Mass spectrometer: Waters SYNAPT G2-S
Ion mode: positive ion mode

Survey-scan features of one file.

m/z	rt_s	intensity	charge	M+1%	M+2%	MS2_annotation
395.3665	559	1.4e4	-	-	-
764.5201	559	1.1e4	-	-	-
825.5279	559	9.1e3	1	47	-
133.0862	559	7.1e3	-	-	-
177.1125	559	4.0e3	-	-	-
725.4755	559	2.8e3	-	-	-
782.5676	564	3.7e5	1	44	-
184.0735	564	9.7e4	-	-	-
786.5988	564	9.3e4	1	47	-	C44H85NO8P+
808.5819	564	7.4e4	1	48	23
708.4586	564	2.4e4	-	-	-
781.5058	564	1.6e4	-	-	-
803.5181	564	1.0e4	-	-	-
739.4634	564	5.9e3	-	-	-
695.4317	564	5.6e3	-	-	-
659.4160	564	4.6e3	-	-	-
681.4380	564	4.1e3	-	-	-
756.5513	564	3.7e3	-	-	-
191.1280	564	3.3e3	-	-	-
759.4927	567	2.0e4	2	67	-
664.4321	567	1.9e4	-	-	-
812.6133	567	1.5e4	1	54	-
761.5863	567	1.4e4	1	46	-
743.4768	567	7.1e3	-	-	-
697.4372	567	6.7e3	-	-	-
679.4268	567	6.5e3	-	-	-
689.4306	567	5.7e3	-	-	-
751.4793	567	5.7e3	-	-	-
734.5657	567	5.0e3	-	-	-
655.4176	567	5.0e3	-	-	-
758.4795	567	4.8e3	-	-	-
768.5518	567	4.7e3	-	-	-
807.5050	567	3.9e3	-	-	-
719.4474	567	3.8e3	-	-	-
754.4938	567	3.7e3	-	-	-
769.4726	567	3.6e3	-	-	-
757.4620	567	3.6e3	-	-	-
778.5718	567	3.1e3	-	-	-
524.3701	573	5.0e6	1	30	-	LPC 18:0, C26H54NO7P [M+H]+
546.3516	573	7.0e5	1	25	-	LPC 18:0, C26H54NO7P [M+Na]+
813.6821	573	2.4e4	1	54	-	C47H94N2O6P+
787.6665	573	1.4e4	1	61	-
737.4761	573	1.2e4	-	-	-
809.0375	573	8.3e3	-	-	-
814.5255	573	8.3e3	-	-	-
811.6649	573	6.8e3	-	-	-
764.4830	573	6.0e3	1	76	88
726.4754	573	5.8e3	-	-	-
790.4956	573	5.4e3	-	-	-
791.5035	573	5.3e3	-	-	-
802.5148	573	5.1e3	-	-	-
650.4090	573	5.0e3	-	-	-
827.5374	573	4.2e3	-	-	-
715.4642	576	1.6e4	-	-	-
824.5498	576	1.2e4	1	53	-
689.5568	576	1.2e4	-	-	-
724.4461	576	1.1e4	-	-	-
787.5020	576	1.1e4	-	-	-
767.4814	576	1.0e4	2	51	-
768.4776	576	1.0e4	1	48	-
770.4888	576	9.3e3	-	-	-
826.5154	576	8.7e3	1	42	-
811.5105	576	8.5e3	1	83	-
748.4785	576	8.4e3	-	-	-
813.5237	576	8.3e3	-	-	-
750.4670	576	8.2e3	-	-	-
818.5108	576	8.2e3	-	-	-
717.4490	576	8.1e3	-	-	-
756.4693	576	8.1e3	-	-	-
729.4552	576	8.0e3	-	-	-
835.6659	576	7.8e3	-	-	-
711.4476	576	7.6e3	-	-	-
810.5266	576	7.4e3	2	86	-
820.5822	576	7.3e3	-	-	-
720.4656	576	7.1e3	-	-	-
844.5293	576	7.1e3	-	-	-
733.4599	576	7.0e3	2	45	-
714.4431	576	7.0e3	-	-	-
841.5206	576	6.8e3	-	-	-
809.6476	576	6.8e3	-	-	-
705.4394	576	6.7e3	-	-	-
692.4308	576	6.4e3	-	-	-
835.5276	576	6.1e3	-	-	-
763.4796	576	6.0e3	-	-	-
736.4771	576	6.0e3	-	-	-
760.4696	576	5.8e3	-	-	-
682.4421	576	5.8e3	-	-	-
726.4687	576	5.8e3	-	-	-
834.5225	576	5.7e3	-	-	-
800.5010	576	5.6e3	-	-	-
676.4215	576	5.5e3	-	-	-
792.5140	576	5.5e3	-	-	-
730.9586	576	5.5e3	-	-	-
794.5035	576	5.5e3	-	-	-
740.4684	576	5.5e3	-	-	-
734.4648	576	5.4e3	2	58	-
706.4414	576	5.3e3	-	-	-
660.4184	576	5.2e3	-	-	-
762.9895	576	5.1e3	-	-	-
738.9617	576	4.9e3	-	-	-
776.4858	576	4.8e3	-	-	-
758.9909	576	4.6e3	-	-	-
688.4299	576	4.6e3	-	-	-
743.4644	576	4.5e3	-	-	-
838.5505	576	4.4e3	-	-	-
809.5058	576	4.4e3	-	-	-
790.5263	576	4.4e3	-	-	-
675.4310	576	4.2e3	-	-	-
710.4605	576	4.1e3	-	-	-
773.9980	576	4.1e3	-	-	-
776.5037	576	4.0e3	-	-	-
786.6560	576	4.0e3	-	-	-
738.4903	576	3.5e3	-	-	-
832.0390	576	3.4e3	-	-	-
830.0217	576	3.2e3	2	155	-
763.3009	576	3.2e3	-	-	-
800.5242	576	3.2e3	-	-	-
807.5276	576	3.2e3	-	-	-
768.8952	576	3.2e3	-	-	-
834.0219	576	3.0e3	-	-	-
804.5493	580	1.0e5	1	45	-
820.5230	580	3.3e4	1	65	30
788.5076	580	1.1e4	2	57	-
673.4227	580	1.1e4	-	-	-
797.4973	580	1.0e4	1	39	57
777.4941	580	9.7e3	1	59	89
782.4902	580	9.1e3	-	-	-
796.5014	580	9.1e3	-	-	-
698.4429	580	8.9e3	-	-	-
848.5443	580	8.6e3	-	-	-
806.5084	580	8.2e3	-	-	-
757.4851	580	7.7e3	-	-	-
733.4727	580	7.6e3	-	-	-
795.4999	580	7.4e3	-	-	-
747.4768	580	7.1e3	-	-	-
817.5175	580	6.9e3	-	-	-
753.4915	580	6.7e3	-	-	-
749.4736	580	6.7e3	-	-	-
755.4917	580	6.7e3	-	-	-
719.4632	580	6.6e3	-	-	-
766.4997	580	6.4e3	-	-	-
744.4760	580	6.4e3	-	-	-
722.4651	580	6.3e3	-	-	-
752.4735	580	6.3e3	-	-	-
703.4492	580	6.2e3	-	-	-
828.5514	580	6.1e3	1	81	-
836.5393	580	6.1e3	-	-	-
712.4490	580	5.9e3	-	-	-
721.4551	580	5.9e3	-	-	-
725.4659	580	5.7e3	-	-	-
841.5483	580	5.6e3	-	-	-
704.4469	580	5.6e3	-	-	-
682.4304	580	5.4e3	-	-	-
801.5010	580	5.4e3	-	-	-
834.5429	580	5.1e3	-	-	-
750.4902	580	5.1e3	-	-	-
741.4569	580	5.1e3	-	-	-
837.5251	580	5.0e3	-	-	-
686.4274	580	4.9e3	-	-	-
707.4557	580	4.9e3	-	-	-
765.4746	580	4.7e3	-	-	-
809.5270	580	4.7e3	-	-	-
848.0405	580	4.5e3	-	-	-
833.5471	580	4.3e3	-	-	-
769.5033	580	4.1e3	-	-	-
825.5208	580	4.1e3	-	-	-
700.4470	580	3.9e3	-	-	-
739.4858	580	3.6e3	-	-	-
752.2751	580	3.2e3	-	-	-
306.2790	585	8.6e4	-	-	-
828.5384	585	9.4e3	1	52	-
718.4508	585	6.8e3	-	-	-
713.4633	585	5.2e3	-	-	-
808.5031	585	5.1e3	-	-	-
794.5196	585	5.0e3	-	-	-
783.5083	585	4.9e3	-	-	-
649.4231	585	4.9e3	-	-	-
711.4613	585	4.7e3	-	-	-
740.4786	585	4.4e3	-	-	-
804.0096	585	4.2e3	2	109	-
823.5147	585	4.0e3	-	-	-
696.4446	585	3.9e3	-	-	-
799.5095	585	3.8e3	-	-	-
792.4985	585	3.3e3	-	-	-
783.3191	585	3.0e3	-	-	-
789.5176	585	2.7e3	-	-	-
369.3512	589	6.6e4	-	-	-
170.0966	589	5.3e3	-	-	-
780.5023	589	4.4e3	-	-	-
793.5018	589	4.3e3	-	-	-
819.5133	589	3.7e3	-	-	-
671.4330	589	3.6e3	-	-	-
806.5629	594	5.2e4	1	46	-
830.5636	594	3.1e4	1	54	-
822.5357	594	1.7e4	1	45	25
754.5330	594	1.4e4	-	-	-
846.5379	594	1.2e4	-	-	-
834.5957	594	9.4e3	-	-	-
770.5075	594	7.8e3	-	-	-
744.4870	594	3.9e3	-	-	-
